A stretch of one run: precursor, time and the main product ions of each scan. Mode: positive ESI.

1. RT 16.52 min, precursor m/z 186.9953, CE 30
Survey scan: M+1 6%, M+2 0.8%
M/Z | RelativeIntensity
104.993 | 100

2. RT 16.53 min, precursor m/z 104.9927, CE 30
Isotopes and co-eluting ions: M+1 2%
M/Z | RelativeIntensity
61.085 | 100
79.055 | 57

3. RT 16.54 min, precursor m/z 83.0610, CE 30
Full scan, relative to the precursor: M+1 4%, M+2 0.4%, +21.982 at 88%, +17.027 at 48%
M/Z | RelativeIntensity
55.055 | 1
56.050 | 6
83.061 | 100

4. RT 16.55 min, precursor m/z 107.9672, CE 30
M/Z | RelativeIntensity
80.050 | 25
81.045 | 100
100.077 | 18

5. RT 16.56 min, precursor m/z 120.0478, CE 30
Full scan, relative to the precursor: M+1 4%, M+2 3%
M/Z | RelativeIntensity
78.001 | 2
78.985 | 1
96.012 | 29
96.996 | 4
100.022 | 2
102.037 | 4
102.092 | 1
120.048 | 100

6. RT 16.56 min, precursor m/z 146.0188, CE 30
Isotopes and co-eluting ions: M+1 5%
M/Z | RelativeIntensity
57.034 | 98
68.891 | 46
87.045 | 100
119.055 | 52
128.071 | 76
135.868 | 59

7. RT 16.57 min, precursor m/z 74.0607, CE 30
M/Z | RelativeIntensity
56.050 | 100
57.034 | 56
57.045 | 11
74.061 | 89

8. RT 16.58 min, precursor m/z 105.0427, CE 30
M/Z | RelativeIntensity
59.069 | 100
60.081 | 77
61.085 | 92
66.034 | 82

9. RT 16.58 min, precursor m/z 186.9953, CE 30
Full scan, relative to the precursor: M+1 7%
M/Z | RelativeIntensity
104.993 | 100

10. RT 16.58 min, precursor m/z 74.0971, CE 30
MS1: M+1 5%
M/Z | RelativeIntensity
56.050 | 17
57.034 | 8
57.045 | 1
70.066 | 1
74.097 | 100

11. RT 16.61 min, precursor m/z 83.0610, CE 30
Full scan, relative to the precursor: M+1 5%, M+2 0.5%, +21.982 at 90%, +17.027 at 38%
M/Z | RelativeIntensity
55.055 | 1
56.050 | 5
83.061 | 100

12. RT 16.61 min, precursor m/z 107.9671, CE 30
M/Z | RelativeIntensity
80.050 | 29
81.045 | 100

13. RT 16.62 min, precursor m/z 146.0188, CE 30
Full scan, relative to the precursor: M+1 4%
M/Z | RelativeIntensity
57.034 | 100
86.061 | 58
87.045 | 61

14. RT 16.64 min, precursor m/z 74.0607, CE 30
M/Z | RelativeIntensity
56.050 | 100
57.034 | 55
57.045 | 8
70.066 | 4
74.061 | 92

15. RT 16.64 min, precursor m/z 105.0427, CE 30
M/Z | RelativeIntensity
59.069 | 90
61.085 | 100
105.044 | 78

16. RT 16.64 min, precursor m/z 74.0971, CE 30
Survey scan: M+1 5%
M/Z | RelativeIntensity
56.050 | 16
57.034 | 7
57.045 | 1
70.066 | 1
74.097 | 100

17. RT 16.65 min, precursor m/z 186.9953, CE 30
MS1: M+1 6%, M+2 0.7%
M/Z | RelativeIntensity
104.993 | 100

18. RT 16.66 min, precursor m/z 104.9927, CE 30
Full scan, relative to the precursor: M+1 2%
M/Z | RelativeIntensity
60.081 | 100
103.055 | 90

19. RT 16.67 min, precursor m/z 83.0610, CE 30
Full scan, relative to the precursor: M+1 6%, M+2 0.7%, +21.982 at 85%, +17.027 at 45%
M/Z | RelativeIntensity
55.030 | 1
56.050 | 6
83.061 | 100

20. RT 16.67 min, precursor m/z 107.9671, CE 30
M/Z | RelativeIntensity
80.050 | 20
81.045 | 100
85.887 | 18

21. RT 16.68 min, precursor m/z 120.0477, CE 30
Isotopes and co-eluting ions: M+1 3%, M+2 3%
M/Z | RelativeIntensity
78.001 | 2
96.012 | 30
96.996 | 5
100.022 | 2
102.037 | 4
120.048 | 100

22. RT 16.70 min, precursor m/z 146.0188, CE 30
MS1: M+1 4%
M/Z | RelativeIntensity
57.034 | 100
65.944 | 36
67.051 | 35
67.905 | 31
79.934 | 40
86.061 | 59
87.045 | 75
98.061 | 45
111.044 | 42

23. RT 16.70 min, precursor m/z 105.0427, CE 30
M/Z | RelativeIntensity
60.082 | 43
61.085 | 100
67.061 | 37
79.055 | 38
103.055 | 48

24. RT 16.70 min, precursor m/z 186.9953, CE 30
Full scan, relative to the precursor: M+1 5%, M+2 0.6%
M/Z | RelativeIntensity
104.993 | 100

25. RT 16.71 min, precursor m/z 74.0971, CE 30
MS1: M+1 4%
M/Z | RelativeIntensity
56.050 | 16
57.034 | 9
57.045 | 2
74.097 | 100

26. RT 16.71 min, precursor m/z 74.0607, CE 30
M/Z | RelativeIntensity
56.050 | 100
57.034 | 48
57.045 | 8
70.066 | 5
74.061 | 77

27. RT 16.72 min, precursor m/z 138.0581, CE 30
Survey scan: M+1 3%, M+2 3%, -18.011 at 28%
M/Z | RelativeIntensity
78.985 | 9
96.012 | 8
96.996 | 31
120.011 | 7
120.048 | 100
138.055 | 6

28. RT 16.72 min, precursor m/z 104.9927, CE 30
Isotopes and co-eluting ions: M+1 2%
M/Z | RelativeIntensity
61.085 | 100
78.055 | 89
99.110 | 80
104.992 | 93

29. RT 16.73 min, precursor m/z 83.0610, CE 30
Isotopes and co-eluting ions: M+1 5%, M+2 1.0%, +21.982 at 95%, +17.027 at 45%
M/Z | RelativeIntensity
56.050 | 5
83.061 | 100

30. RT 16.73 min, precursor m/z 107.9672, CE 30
M/Z | RelativeIntensity
80.050 | 25
81.045 | 100

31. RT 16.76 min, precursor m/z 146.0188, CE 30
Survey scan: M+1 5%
M/Z | RelativeIntensity
56.050 | 49
57.034 | 80
86.061 | 51
87.045 | 100
100.076 | 43
104.932 | 33
111.045 | 41

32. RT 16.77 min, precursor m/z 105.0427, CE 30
M/Z | RelativeIntensity
59.069 | 100
64.897 | 79
68.025 | 83

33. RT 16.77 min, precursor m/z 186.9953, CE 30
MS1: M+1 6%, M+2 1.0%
M/Z | RelativeIntensity
104.993 | 100

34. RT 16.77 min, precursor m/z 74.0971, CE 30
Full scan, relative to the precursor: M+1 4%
M/Z | RelativeIntensity
56.050 | 17
57.034 | 8
57.045 | 1
74.097 | 100

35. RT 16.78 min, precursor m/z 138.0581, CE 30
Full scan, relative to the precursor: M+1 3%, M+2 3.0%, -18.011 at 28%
M/Z | RelativeIntensity
78.985 | 10
96.012 | 8
96.996 | 31
120.011 | 7
120.048 | 100
138.054 | 5

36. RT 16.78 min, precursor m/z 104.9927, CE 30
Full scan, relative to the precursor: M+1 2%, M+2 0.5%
M/Z | RelativeIntensity
61.085 | 100
83.009 | 80

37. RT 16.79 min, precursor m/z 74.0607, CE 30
M/Z | RelativeIntensity
56.050 | 100
57.034 | 52
57.045 | 8
70.066 | 5
74.061 | 91

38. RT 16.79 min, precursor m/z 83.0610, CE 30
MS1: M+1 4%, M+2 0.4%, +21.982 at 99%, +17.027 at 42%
M/Z | RelativeIntensity
55.055 | 1
56.050 | 5
83.061 | 100

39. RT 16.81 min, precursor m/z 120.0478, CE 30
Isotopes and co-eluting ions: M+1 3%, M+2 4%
M/Z | RelativeIntensity
78.001 | 1
78.985 | 1
96.012 | 28
96.996 | 5
100.022 | 2
102.037 | 4
120.048 | 100

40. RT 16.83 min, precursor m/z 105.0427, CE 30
M/Z | RelativeIntensity
60.081 | 88
61.085 | 100
67.981 | 86
70.994 | 84
75.884 | 92
90.923 | 93

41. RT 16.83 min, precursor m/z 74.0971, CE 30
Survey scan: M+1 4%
M/Z | RelativeIntensity
56.050 | 17
57.034 | 8
57.045 | 1
74.097 | 100

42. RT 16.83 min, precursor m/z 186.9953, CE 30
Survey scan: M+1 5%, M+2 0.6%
M/Z | RelativeIntensity
104.993 | 100

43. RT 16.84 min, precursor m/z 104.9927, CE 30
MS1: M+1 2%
M/Z | RelativeIntensity
82.075 | 79
87.111 | 100
90.040 | 90

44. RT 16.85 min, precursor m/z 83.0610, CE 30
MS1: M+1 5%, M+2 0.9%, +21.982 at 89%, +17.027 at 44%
M/Z | RelativeIntensity
55.055 | 1
56.050 | 6
83.061 | 100

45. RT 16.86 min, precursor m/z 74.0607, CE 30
M/Z | RelativeIntensity
56.050 | 100
57.034 | 45
57.045 | 8
74.061 | 90

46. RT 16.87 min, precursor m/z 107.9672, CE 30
M/Z | RelativeIntensity
70.947 | 17
80.050 | 23
81.045 | 100
94.943 | 18

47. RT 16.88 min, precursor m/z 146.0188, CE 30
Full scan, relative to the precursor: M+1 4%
M/Z | RelativeIntensity
51.960 | 32
56.050 | 40
57.034 | 61
87.044 | 100
121.966 | 38
128.070 | 47
141.164 | 37

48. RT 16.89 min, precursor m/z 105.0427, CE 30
M/Z | RelativeIntensity
61.085 | 100
80.904 | 77

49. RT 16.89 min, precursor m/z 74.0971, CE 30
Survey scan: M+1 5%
M/Z | RelativeIntensity
56.050 | 18
57.034 | 9
57.045 | 2
70.066 | 1
74.097 | 100

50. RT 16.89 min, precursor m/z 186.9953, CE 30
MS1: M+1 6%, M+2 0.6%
M/Z | RelativeIntensity
104.993 | 100

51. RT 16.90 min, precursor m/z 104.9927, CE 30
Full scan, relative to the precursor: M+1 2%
M/Z | RelativeIntensity
59.069 | 73
60.082 | 100

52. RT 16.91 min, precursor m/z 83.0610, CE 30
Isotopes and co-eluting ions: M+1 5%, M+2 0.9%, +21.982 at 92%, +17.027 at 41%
M/Z | RelativeIntensity
56.050 | 6
83.061 | 100

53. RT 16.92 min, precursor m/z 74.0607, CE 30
M/Z | RelativeIntensity
56.050 | 100
57.034 | 49
57.045 | 12
70.066 | 4
74.061 | 93

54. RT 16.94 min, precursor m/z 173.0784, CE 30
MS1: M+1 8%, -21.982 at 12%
M/Z | RelativeIntensity
53.902 | 1
57.071 | 2
78.956 | 2
104.993 | 2
114.880 | 1
130.087 | 1
130.159 | 4
131.118 | 2
140.966 | 1
142.090 | 1
158.198 | 1
173.078 | 100

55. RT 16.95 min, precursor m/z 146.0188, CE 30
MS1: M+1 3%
M/Z | RelativeIntensity
57.034 | 94
86.061 | 53
87.044 | 100
125.925 | 34
133.862 | 33
135.019 | 32

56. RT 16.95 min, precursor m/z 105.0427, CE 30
M/Z | RelativeIntensity
60.082 | 83
61.085 | 100

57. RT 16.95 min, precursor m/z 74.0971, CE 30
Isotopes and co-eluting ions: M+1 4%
M/Z | RelativeIntensity
56.050 | 17
57.034 | 8
57.045 | 1
70.066 | 1
74.097 | 100

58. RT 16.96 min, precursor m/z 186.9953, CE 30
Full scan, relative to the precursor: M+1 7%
M/Z | RelativeIntensity
104.993 | 100

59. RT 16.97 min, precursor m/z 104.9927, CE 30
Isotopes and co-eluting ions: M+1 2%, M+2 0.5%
M/Z | RelativeIntensity
58.067 | 84
60.081 | 91
76.066 | 100
102.035 | 84

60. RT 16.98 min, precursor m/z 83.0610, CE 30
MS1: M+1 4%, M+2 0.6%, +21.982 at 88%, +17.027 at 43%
M/Z | RelativeIntensity
55.055 | 1
56.050 | 5
83.061 | 100

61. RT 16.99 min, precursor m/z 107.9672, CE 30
M/Z | RelativeIntensity
80.050 | 27
81.045 | 100
86.982 | 24

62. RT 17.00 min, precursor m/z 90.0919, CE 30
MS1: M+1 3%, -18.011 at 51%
M/Z | RelativeIntensity
70.066 | 8
72.081 | 100
90.092 | 45

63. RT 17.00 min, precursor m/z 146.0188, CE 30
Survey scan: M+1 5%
M/Z | RelativeIntensity
57.034 | 82
83.079 | 32
86.060 | 67
87.045 | 100
99.061 | 32

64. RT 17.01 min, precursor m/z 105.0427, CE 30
M/Z | RelativeIntensity
59.069 | 87
61.085 | 100
63.913 | 83
79.055 | 75
86.028 | 70
86.875 | 68
103.055 | 77

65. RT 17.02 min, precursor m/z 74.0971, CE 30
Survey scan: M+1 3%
M/Z | RelativeIntensity
56.050 | 18
57.034 | 9
57.045 | 2
70.066 | 1
74.097 | 100

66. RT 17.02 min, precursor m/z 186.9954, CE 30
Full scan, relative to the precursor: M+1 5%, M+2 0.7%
M/Z | RelativeIntensity
104.993 | 100

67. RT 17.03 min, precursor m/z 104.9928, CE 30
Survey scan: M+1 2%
M/Z | RelativeIntensity
60.082 | 79
66.005 | 73
79.055 | 100

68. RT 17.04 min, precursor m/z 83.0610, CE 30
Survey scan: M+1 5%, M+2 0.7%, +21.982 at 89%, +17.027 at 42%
M/Z | RelativeIntensity
56.050 | 5
83.061 | 100

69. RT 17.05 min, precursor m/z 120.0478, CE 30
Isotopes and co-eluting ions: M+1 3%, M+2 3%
M/Z | RelativeIntensity
78.001 | 2
96.012 | 31
96.996 | 5
100.022 | 2
102.037 | 4
120.048 | 100

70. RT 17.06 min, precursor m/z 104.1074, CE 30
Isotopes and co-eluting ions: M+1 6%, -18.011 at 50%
M/Z | RelativeIntensity
58.066 | 14
60.081 | 28
104.107 | 100

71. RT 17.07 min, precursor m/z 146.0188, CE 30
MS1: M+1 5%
M/Z | RelativeIntensity
56.050 | 34
57.034 | 82
86.061 | 46
87.045 | 100
128.071 | 37

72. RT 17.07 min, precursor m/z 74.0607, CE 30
M/Z | RelativeIntensity
56.050 | 100
57.034 | 49
57.045 | 9
70.066 | 4
74.061 | 93

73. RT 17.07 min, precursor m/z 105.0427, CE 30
M/Z | RelativeIntensity
61.085 | 87
66.063 | 70
79.055 | 100
83.951 | 71

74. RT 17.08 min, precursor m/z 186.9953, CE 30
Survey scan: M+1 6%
M/Z | RelativeIntensity
104.993 | 100

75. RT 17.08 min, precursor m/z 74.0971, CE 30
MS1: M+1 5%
M/Z | RelativeIntensity
56.050 | 16
57.034 | 9
57.045 | 2
70.066 | 1
74.097 | 100

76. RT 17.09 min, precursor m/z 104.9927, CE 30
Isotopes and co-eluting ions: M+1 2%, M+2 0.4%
M/Z | RelativeIntensity
60.072 | 78
61.085 | 96
79.055 | 98
95.924 | 100

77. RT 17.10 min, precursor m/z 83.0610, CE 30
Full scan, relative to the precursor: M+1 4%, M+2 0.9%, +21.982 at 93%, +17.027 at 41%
M/Z | RelativeIntensity
55.030 | 1
55.055 | 1
56.050 | 5
83.061 | 100

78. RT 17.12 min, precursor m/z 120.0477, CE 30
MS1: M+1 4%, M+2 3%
M/Z | RelativeIntensity
78.001 | 2
78.985 | 1
96.012 | 29
96.996 | 5
100.022 | 2
102.037 | 4
120.048 | 100

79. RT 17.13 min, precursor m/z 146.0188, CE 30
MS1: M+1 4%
M/Z | RelativeIntensity
57.034 | 100
72.045 | 54
74.968 | 47
85.056 | 38
87.045 | 88
110.061 | 43
113.091 | 42

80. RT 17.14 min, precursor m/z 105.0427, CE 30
M/Z | RelativeIntensity
79.055 | 100
79.072 | 72
103.055 | 76

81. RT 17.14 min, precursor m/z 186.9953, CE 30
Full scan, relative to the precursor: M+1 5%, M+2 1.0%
M/Z | RelativeIntensity
104.993 | 100

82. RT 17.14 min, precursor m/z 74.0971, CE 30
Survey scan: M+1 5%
M/Z | RelativeIntensity
56.050 | 17
57.034 | 9
57.045 | 1
74.097 | 100

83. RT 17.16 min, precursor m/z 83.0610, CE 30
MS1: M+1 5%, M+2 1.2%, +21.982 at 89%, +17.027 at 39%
M/Z | RelativeIntensity
55.055 | 1
56.050 | 4
83.061 | 100

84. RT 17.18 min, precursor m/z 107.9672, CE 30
M/Z | RelativeIntensity
52.898 | 20
53.039 | 25
81.045 | 100

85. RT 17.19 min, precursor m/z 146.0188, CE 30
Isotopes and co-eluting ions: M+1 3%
M/Z | RelativeIntensity
56.050 | 44
57.034 | 91
61.975 | 37
86.061 | 69
87.045 | 100
110.938 | 38
118.950 | 36
121.966 | 35

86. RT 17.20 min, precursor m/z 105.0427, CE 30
M/Z | RelativeIntensity
60.081 | 44
61.085 | 100
85.889 | 54
100.003 | 59

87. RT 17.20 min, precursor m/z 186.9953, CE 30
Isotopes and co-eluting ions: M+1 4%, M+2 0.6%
M/Z | RelativeIntensity
104.993 | 100

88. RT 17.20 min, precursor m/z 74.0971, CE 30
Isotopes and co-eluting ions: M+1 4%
M/Z | RelativeIntensity
56.050 | 17
57.034 | 8
57.045 | 2
70.066 | 1
74.097 | 100

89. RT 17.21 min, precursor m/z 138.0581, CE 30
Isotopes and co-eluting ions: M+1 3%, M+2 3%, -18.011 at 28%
M/Z | RelativeIntensity
78.985 | 8
96.012 | 7
96.996 | 31
120.012 | 5
120.048 | 100
138.054 | 4

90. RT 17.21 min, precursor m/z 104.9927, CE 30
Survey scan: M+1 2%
M/Z | RelativeIntensity
61.085 | 100
65.092 | 96
75.063 | 74
78.084 | 74

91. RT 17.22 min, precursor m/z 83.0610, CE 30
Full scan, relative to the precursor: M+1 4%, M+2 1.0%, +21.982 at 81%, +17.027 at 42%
M/Z | RelativeIntensity
55.055 | 1
56.050 | 5
83.061 | 100

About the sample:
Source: Mus musculus
Acquired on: Thermo Q Exactive HF-X Orbitrap
This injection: genotype: wild type; extract: acetonitrile/methanol/water 4/4/2; treatment: fed (control); material: Liver; method: HILIC positive mode; chromatography: HILIC; Merck ZIC-HILIC (2.1x100 mm, 3.5 μm)
Data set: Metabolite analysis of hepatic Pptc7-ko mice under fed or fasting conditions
